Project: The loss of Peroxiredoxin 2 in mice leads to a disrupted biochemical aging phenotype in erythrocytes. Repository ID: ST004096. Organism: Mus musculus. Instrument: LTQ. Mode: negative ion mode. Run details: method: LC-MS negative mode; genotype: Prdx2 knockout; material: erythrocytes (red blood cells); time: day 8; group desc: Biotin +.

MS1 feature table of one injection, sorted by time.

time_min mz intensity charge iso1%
3.86 509.0 1.3e3 - -
3.86 264.3 2.4e3 - -
3.86 416.9 2.0e3 - -
3.86 450.9 1.6e3 - -
3.86 520.4 1.4e3 - -
3.87 272.9 2.9e3 - -
3.87 395.6 1.3e3 - -
3.88 313.1 4.6e3 - -
3.88 372.8 3.6e3 - -
3.88 341.2 2.5e3 - -
3.88 417.6 1.9e3 - -
3.88 460.5 1.8e3 - -
3.88 376.4 1.6e3 - -
3.88 527.5 1.3e3 - -
3.88 482.5 1.3e3 - -
3.89 456.5 2.1e3 - -
3.89 314.3 2.1e3 - -
3.89 373.6 1.7e3 - -
3.89 384.7 1.6e3 - -
3.89 359.3 1.6e3 - -
3.89 442.7 1.5e3 - -
3.89 515.8 1.4e3 - -
3.89 274.3 1.3e3 - -
3.89 344.9 1.4e3 - -
3.89 302.1 1.4e3 - -
3.89 476.0 1.3e3 - -
3.89 430.6 1.3e3 - -
3.90 465.6 1.7e3 - -
3.90 436.7 1.5e3 - -
3.91 326.7 2.6e3 - -
3.91 502.4 2.3e3 1 51
3.91 206.4 2.1e3 - -
3.91 545.6 1.4e3 - -
3.92 331.2 2.1e3 - -
3.92 224.2 1.9e3 - -
3.92 327.2 1.8e3 - -
3.92 539.8 1.7e3 - -
3.92 392.6 1.7e3 - -
3.92 406.7 1.6e3 - -
3.92 414.2 1.4e3 - -
3.92 435.7 1.4e3 - -
3.92 570.5 1.3e3 - -
3.92 507.1 1.3e3 - -
3.92 329.2 3.3e3 - -
3.92 367.5 1.9e3 - -
3.92 478.2 1.5e3 - -
3.92 429.8 1.3e3 - -
3.92 518.6 1.3e3 - -
3.92 464.7 1.3e3 - -
3.93 339.3 2.0e3 - -
3.93 226.2 2.0e3 - -
3.93 348.2 1.7e3 - -
3.93 540.4 1.6e3 - -
3.93 260.2 1.5e3 - -
3.93 612.7 1.4e3 - -
3.94 286.6 2.6e3 - -
3.94 397.9 1.5e3 - -
3.94 415.4 1.4e3 - -
3.95 202.2 4.7e3 - -
3.95 345.1 3.8e3 1 33
3.95 363.1 2.7e3 - -
3.95 412.8 1.8e3 - -
3.95 340.6 1.8e3 - -
3.95 385.0 1.7e3 - -
3.95 550.1 1.6e3 - -
3.95 562.1 1.3e3 - -
3.95 309.2 1.8e3 - -
3.95 428.5 1.8e3 - -
3.95 431.5 1.6e3 - -
3.95 387.1 1.5e3 - -
3.96 298.2 7.9e3 - -
3.96 506.8 1.8e3 - -
3.96 411.0 1.6e3 - -
3.96 423.7 1.5e3 - -
3.97 341.2 2.2e3 - -
3.97 329.6 1.9e3 - -
3.97 238.2 1.6e3 - -
3.97 325.2 1.6e3 - -
3.97 384.5 1.5e3 - -
3.98 228.9 1.4e4 - -
3.98 362.2 1.9e3 - -
3.98 366.4 1.6e3 - -
3.98 474.6 1.5e3 - -
3.98 433.1 1.5e3 - -
3.98 248.2 1.5e3 - -
3.98 484.3 1.4e3 - -
3.98 519.5 1.4e3 - -
3.98 496.4 1.3e3 - -
3.99 212.2 3.3e3 - -
3.99 458.6 2.0e3 - -
3.99 523.0 1.8e3 - -
3.99 455.7 1.8e3 - -
3.99 433.9 1.6e3 - -
3.99 257.2 3.5e3 - -
3.99 258.4 1.7e3 - -
3.99 481.2 1.7e3 - -
3.99 332.9 1.5e3 - -
3.99 445.9 1.5e3 - -
4.00 144.2 5.6e3 - -
4.00 177.1 5.3e3 - -
